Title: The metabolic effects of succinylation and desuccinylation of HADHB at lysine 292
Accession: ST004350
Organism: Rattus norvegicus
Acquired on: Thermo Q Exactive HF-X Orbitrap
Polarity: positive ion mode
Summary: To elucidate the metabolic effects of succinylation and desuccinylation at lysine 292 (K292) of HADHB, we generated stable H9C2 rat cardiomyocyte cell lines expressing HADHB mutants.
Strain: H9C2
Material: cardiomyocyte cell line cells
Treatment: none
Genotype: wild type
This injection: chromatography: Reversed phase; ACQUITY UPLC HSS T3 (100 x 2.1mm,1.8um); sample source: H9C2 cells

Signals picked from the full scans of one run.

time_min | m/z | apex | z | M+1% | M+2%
6.96 | 308.2787 | 6.2e8 | 1 | 19 | 2
6.96 | 528.4131 | 2.0e8 | 1 | 33 | 6
6.96 | 313.2333 | 1.0e8 | 1 | 19 | -
6.96 | 572.4392 | 7.4e7 | 1 | 39 | -
6.96 | 247.2269 | 4.3e7 | - | - | -
6.96 | 616.4639 | 3.3e7 | - | - | -
6.96 | 151.0961 | 2.6e7 | - | - | -
6.96 | 329.2091 | 1.9e7 | - | - | -
6.96 | 511.3836 | 1.1e7 | - | - | -
6.97 | 484.3828 | 4.6e8 | 1 | 25 | 5
6.97 | 489.3414 | 1.3e8 | 1 | 29 | 5
6.97 | 533.3635 | 4.1e7 | - | - | -
6.97 | 467.3579 | 3.7e7 | 1 | 21 | -
6.97 | 505.3112 | 2.0e7 | 1 | 35 | -
6.97 | 133.0859 | 1.1e7 | - | - | -
6.97 | 577.3887 | 1.1e7 | - | - | -
6.98 | 335.2778 | 1.1e9 | 1 | 20 | 3
6.98 | 379.3038 | 7.0e8 | 1 | 22 | 4
6.98 | 423.3313 | 2.0e8 | 1 | 23 | -
6.98 | 195.1228 | 2.6e7 | - | - | -
6.98 | 761.5924 | 2.3e7 | - | - | -
6.98 | 239.1491 | 2.1e7 | - | - | -
6.99 | 401.2860 | 6.2e8 | 1 | 22 | -
6.99 | 445.3117 | 4.1e8 | 1 | 25 | 4
6.99 | 403.2990 | 2.7e7 | - | - | -
7.01 | 396.3315 | 2.1e9 | 1 | 22 | 4
7.01 | 440.3598 | 1.2e9 | 1 | 23 | 4
7.01 | 357.2603 | 2.3e8 | 1 | 18 | 3
7.01 | 461.2874 | 4.6e7 | 1 | 26 | 14
7.01 | 424.3618 | 3.0e7 | - | - | -
7.02 | 373.2355 | 3.8e7 | 1 | 21 | -
7.02 | 99.0804 | 1.7e7 | - | - | -
7.02 | 99.0845 | 1.5e7 | - | - | -
7.03 | 352.3067 | 9.5e8 | 1 | 20 | 3
7.03 | 417.2592 | 7.7e7 | 1 | 23 | 12
7.03 | 468.3915 | 1.6e7 | - | - | -
7.04 | 380.3368 | 2.2e7 | - | - | -
7.09 | 734.5612 | 1.5e7 | - | - | -
7.13 | 124.0868 | 2.8e8 | - | - | -
7.16 | 674.5048 | 2.5e7 | 1 | 33 | 8
7.16 | 366.3197 | 1.2e7 | 1 | 21 | -
7.16 | 718.5241 | 1.1e7 | - | - | -
7.17 | 630.4766 | 5.3e7 | 1 | 31 | 8
7.18 | 542.4233 | 1.6e8 | 1 | 32 | 6
7.18 | 586.4533 | 9.1e7 | 1 | 31 | 7
7.18 | 547.3770 | 4.5e7 | 1 | 31 | -
7.18 | 563.3523 | 1.2e7 | 1 | 31 | -
7.19 | 498.4015 | 2.5e8 | 1 | 28 | 5
7.19 | 454.3754 | 2.2e8 | 1 | 28 | 5
7.19 | 410.3465 | 7.7e7 | 1 | 22 | 3
7.19 | 459.3265 | 7.7e7 | 1 | 24 | 4
7.19 | 503.3515 | 6.9e7 | 1 | 29 | -
7.19 | 634.4547 | 3.2e7 | 1 | 39 | 9
7.19 | 415.3023 | 2.9e7 | 1 | 24 | -
7.19 | 519.3271 | 1.7e7 | 1 | 27 | -
7.19 | 678.4800 | 1.6e7 | - | - | -
7.19 | 475.3053 | 1.3e7 | - | - | -
7.21 | 546.3982 | 6.8e7 | - | - | -
7.21 | 590.4250 | 4.9e7 | - | - | -
7.21 | 124.0869 | 2.1e7 | - | - | -
7.21 | 595.3813 | 1.4e7 | 1 | 32 | -
7.22 | 502.3728 | 6.9e7 | - | - | -
7.22 | 458.3472 | 4.7e7 | 1 | 8 | -
7.22 | 507.3294 | 2.2e7 | 1 | 31 | 6
7.22 | 551.3538 | 1.8e7 | 1 | 32 | -
7.22 | 463.3026 | 1.3e7 | 1 | 27 | -
7.22 | 414.3193 | 1.3e7 | - | - | -
7.36 | 644.4965 | 3.3e7 | 1 | 37 | 8
7.36 | 688.5223 | 1.6e7 | 1 | 39 | 10
7.37 | 556.4404 | 1.0e8 | 1 | 31 | 7
7.37 | 600.4664 | 5.6e7 | 1 | 37 | 7
7.37 | 605.4247 | 2.0e7 | 1 | 33 | 7
7.38 | 512.4146 | 1.5e8 | 1 | 29 | 5
7.38 | 517.3688 | 5.9e7 | 1 | 30 | 6
7.38 | 561.3977 | 4.0e7 | 1 | 34 | 6
7.38 | 577.3739 | 1.6e7 | 1 | 31 | 13
7.40 | 468.3902 | 8.6e7 | 1 | 28 | 5
7.40 | 533.3436 | 2.1e7 | 1 | 28 | 12
7.41 | 473.3426 | 6.1e7 | 1 | 26 | 5
7.41 | 489.3178 | 1.7e7 | 1 | 25 | 10
7.42 | 424.3618 | 6.3e7 | 1 | 25 | 4
7.42 | 429.3176 | 4.8e7 | 1 | 25 | 4
7.42 | 380.3366 | 2.4e7 | 1 | 22 | 3
7.42 | 385.2935 | 1.6e7 | 1 | 26 | 4
7.42 | 363.3092 | 1.5e7 | 1 | 22 | 3
7.42 | 407.3379 | 1.5e7 | 1 | 24 | 4
7.42 | 445.2906 | 1.3e7 | 1 | 25 | -
7.55 | 702.5322 | 1.5e7 | 1 | 35 | 8
7.56 | 658.5094 | 2.6e7 | - | - | -
7.56 | 663.4623 | 1.2e7 | 1 | 38 | 8
7.57 | 614.4810 | 5.2e7 | 1 | 35 | 8
7.57 | 619.4405 | 2.4e7 | 1 | 36 | 7
7.58 | 570.4593 | 7.9e7 | 1 | 33 | 7
7.58 | 575.4132 | 4.3e7 | 1 | 33 | 7
7.58 | 591.3854 | 1.4e7 | 1 | 31 | 15
7.60 | 526.4302 | 6.9e7 | 1 | 30 | 6
7.61 | 531.3856 | 6.3e7 | 1 | 29 | 5
7.65 | 487.3604 | 3.1e7 | 1 | 29 | 5
7.65 | 482.4033 | 2.0e7 | 1 | 26 | 5
7.65 | 517.3690 | 1.2e7 | 1 | 29 | 6
7.66 | 473.3427 | 1.5e7 | 1 | 26 | 5
7.67 | 468.3902 | 1.7e7 | 1 | 27 | 5
7.67 | 424.3618 | 1.4e7 | 1 | 24 | 4
7.67 | 429.3176 | 1.2e7 | 1 | 25 | 4
7.79 | 760.5798 | 1.1e7 | 1 | 43 | 14
7.80 | 716.5512 | 1.6e7 | 1 | 39 | 12
7.81 | 672.5249 | 2.8e7 | 1 | 37 | 9
7.81 | 677.4763 | 1.5e7 | 1 | 37 | 9
7.82 | 633.4522 | 3.1e7 | 1 | 35 | 8
7.84 | 584.4761 | 6.9e7 | 1 | 33 | 8
7.84 | 628.5008 | 5.4e7 | 1 | 35 | 8
7.85 | 605.4011 | 1.2e7 | 1 | 30 | 14
7.87 | 589.4295 | 6.0e7 | 1 | 33 | 7
7.87 | 540.4482 | 1.7e7 | 1 | 31 | 6
7.89 | 531.3856 | 1.8e7 | 1 | 28 | 6
7.89 | 575.4131 | 1.2e7 | 1 | 35 | 7
7.90 | 545.4050 | 7.1e7 | 1 | 31 | 7
7.94 | 501.3768 | 3.1e7 | 1 | 30 | 6
7.95 | 496.4186 | 1.2e7 | 1 | 29 | 5
8.08 | 735.5223 | 1.5e7 | 1 | 38 | 10
8.08 | 730.5699 | 1.5e7 | 1 | 41 | -
8.09 | 691.4988 | 2.6e7 | 1 | 40 | 11
8.09 | 686.5385 | 1.8e7 | 1 | 43 | 10
8.11 | 642.5161 | 1.8e7 | 1 | 37 | 8
8.14 | 647.4664 | 3.5e7 | 1 | 38 | 9
8.22 | 603.4468 | 2.2e7 | 1 | 33 | 8
8.28 | 559.4183 | 1.6e7 | 1 | 34 | 7
8.41 | 788.6112 | 1.1e7 | 1 | 45 | 13
8.45 | 744.5790 | 2.0e7 | 1 | 44 | 13
8.47 | 700.5572 | 3.5e7 | 1 | 38 | 10
8.48 | 705.5099 | 3.9e7 | 1 | 40 | 10
8.52 | 124.0868 | 1.4e7 | - | - | -
8.55 | 661.4851 | 3.0e7 | 1 | 38 | 9
8.56 | 656.5275 | 3.0e7 | 1 | 39 | 9
8.57 | 612.5066 | 1.9e7 | 1 | 33 | 6
8.60 | 124.0867 | 2.4e8 | 1 | 6 | -
8.64 | 617.4593 | 5.1e7 | 1 | 36 | 8
8.70 | 124.0868 | 3.1e7 | 1 | 6 | -
8.73 | 782.5711 | 1.2e8 | 1 | 47 | 24
8.73 | 808.5837 | 6.0e7 | 1 | 50 | -
8.73 | 754.5318 | 4.1e7 | 1 | 48 | -
8.73 | 780.5516 | 3.8e7 | 1 | 44 | -
8.73 | 810.5998 | 3.7e7 | 1 | 48 | 16
8.73 | 804.5508 | 3.1e7 | 1 | 47 | -
8.73 | 756.5524 | 2.8e7 | 1 | 43 | -
8.73 | 120.1021 | 2.6e7 | - | - | -
8.73 | 661.4842 | 2.6e7 | 1 | 33 | -
8.73 | 618.4648 | 2.4e7 | - | - | -
8.73 | 806.5638 | 2.3e7 | 1 | 69 | -
8.73 | 830.5699 | 1.7e7 | - | - | -
8.73 | 749.5304 | 1.7e7 | - | - | -
8.73 | 401.2872 | 1.4e7 | - | - | -
8.74 | 104.9928 | 1.8e8 | - | - | -
8.74 | 146.0186 | 4.1e7 | - | - | -
8.74 | 105.0425 | 3.7e7 | - | - | -
8.74 | 758.5672 | 3.0e7 | 1 | 37 | -
8.74 | 413.2654 | 3.0e7 | - | - | -
8.74 | 357.2602 | 2.1e7 | 1 | 13 | -
8.74 | 734.5703 | 2.1e7 | 1 | 38 | -
8.74 | 788.6112 | 2.1e7 | - | - | -
8.74 | 140.0683 | 2.0e7 | - | - | -
8.74 | 278.9536 | 1.8e7 | - | - | -
8.74 | 762.5989 | 1.3e7 | 1 | 27 | -
8.74 | 766.5797 | 1.2e7 | 1 | 44 | -
8.75 | 181.0280 | 1.7e8 | 1 | 6 | -
8.75 | 94.0457 | 1.4e8 | - | - | -
8.75 | 703.5725 | 7.0e7 | 1 | 40 | -
8.75 | 199.9989 | 5.3e7 | - | - | -
8.75 | 732.5533 | 3.7e7 | 1 | 43 | -
8.75 | 222.0552 | 2.9e7 | - | - | -
8.75 | 95.0444 | 2.2e7 | - | - | -
8.75 | 165.0512 | 2.2e7 | 1 | 9 | 16
8.75 | 391.2850 | 2.0e7 | 1 | 28 | 8
8.75 | 140.0017 | 2.0e7 | - | - | -
8.75 | 91.0064 | 2.0e7 | - | - | -
8.75 | 524.3741 | 1.8e7 | 1 | 36 | -
8.75 | 94.5462 | 1.6e7 | - | - | -
8.75 | 222.0053 | 1.5e7 | - | - | -
8.75 | 82.5377 | 1.2e7 | - | - | -
8.75 | 123.0411 | 1.1e7 | - | - | -
8.76 | 111.0207 | 7.4e8 | - | - | -
8.76 | 102.0342 | 4.1e8 | - | - | -
8.76 | 112.0182 | 2.8e8 | 1 | 1 | 4
8.76 | 111.5188 | 2.1e8 | 1 | 13 | 1
8.76 | 131.5338 | 1.8e8 | 1 | 1 | 5
8.76 | 199.0013 | 1.5e8 | - | - | -
8.76 | 122.5471 | 1.2e8 | - | - | -
8.76 | 109.5217 | 9.2e7 | - | - | -
8.76 | 132.5314 | 7.9e7 | - | - | -
8.76 | 89.5070 | 6.3e7 | - | - | -
8.76 | 200.9959 | 6.0e7 | - | - | -
8.76 | 760.5793 | 6.0e7 | - | - | -
8.76 | 81.5211 | 5.8e7 | - | - | -
8.76 | 139.9878 | 5.7e7 | 1 | 3 | 41
8.76 | 139.0176 | 5.3e7 | - | - | -
8.76 | 156.9906 | 5.0e7 | - | - | -
8.76 | 113.0170 | 4.1e7 | - | - | -
8.76 | 90.5074 | 4.0e7 | - | - | -
8.76 | 102.5359 | 3.7e7 | - | - | -
8.76 | 90.5264 | 3.2e7 | - | - | -
8.76 | 786.5939 | 2.8e7 | 1 | 62 | -
8.76 | 181.0156 | 2.3e7 | - | - | -
8.76 | 196.0040 | 2.1e7 | - | - | -
8.76 | 91.5051 | 2.0e7 | - | - | -
8.76 | 750.5459 | 1.9e7 | 1 | 45 | -
8.76 | 158.9865 | 1.9e7 | - | - | -
8.76 | 132.0355 | 1.8e7 | - | - | -
8.76 | 120.0256 | 1.6e7 | - | - | -
8.76 | 724.5240 | 1.6e7 | - | - | -
8.76 | 100.0115 | 1.4e7 | - | - | -
8.76 | 97.9919 | 1.4e7 | - | - | -
8.76 | 400.7657 | 1.4e7 | 2 | 59 | -
8.76 | 89.0087 | 1.2e7 | - | - | -
8.76 | 399.7665 | 1.2e7 | 2 | 37 | -
8.76 | 123.0488 | 1.2e7 | - | - | -
8.77 | 403.3604 | 9.4e7 | 1 | 27 | 5
8.77 | 705.5900 | 1.8e7 | - | - | -
8.77 | 130.0501 | 1.4e7 | - | - | -
8.77 | 752.5608 | 1.1e7 | 1 | 35 | -
8.80 | 114.0665 | 1.8e7 | - | - | -
8.82 | 151.0051 | 1.7e7 | - | - | -
8.85 | 140.0109 | 1.1e7 | - | - | -
8.87 | 89.5070 | 5.7e7 | - | - | -
8.90 | 83.0610 | 1.3e8 | 1 | 5 | -
8.97 | 89.5070 | 8.7e7 | - | - | -
9.00 | 196.0173 | 2.5e7 | - | - | -
9.04 | 98.5126 | 1.0e8 | - | - | -
9.05 | 110.0205 | 7.2e8 | - | - | -
9.05 | 154.9900 | 2.0e8 | - | - | -
9.05 | 89.5071 | 1.0e8 | - | - | -
9.05 | 110.5218 | 6.3e7 | - | - | -
9.05 | 109.0227 | 4.4e7 | 1 | 12 | -
9.05 | 187.0455 | 2.3e7 | - | - | -
9.05 | 234.9569 | 2.2e7 | 1 | 8 | -
9.06 | 152.9948 | 1.3e7 | - | - | -
9.10 | 126.0334 | 1.2e7 | - | - | -
9.31 | 83.0611 | 9.5e7 | - | - | -
9.47 | 83.0610 | 9.9e7 | - | - | -
9.79 | 84.0812 | 1.3e7 | - | - | -
9.80 | 83.0610 | 8.9e7 | - | - | -
9.87 | 83.0610 | 7.2e7 | - | - | -
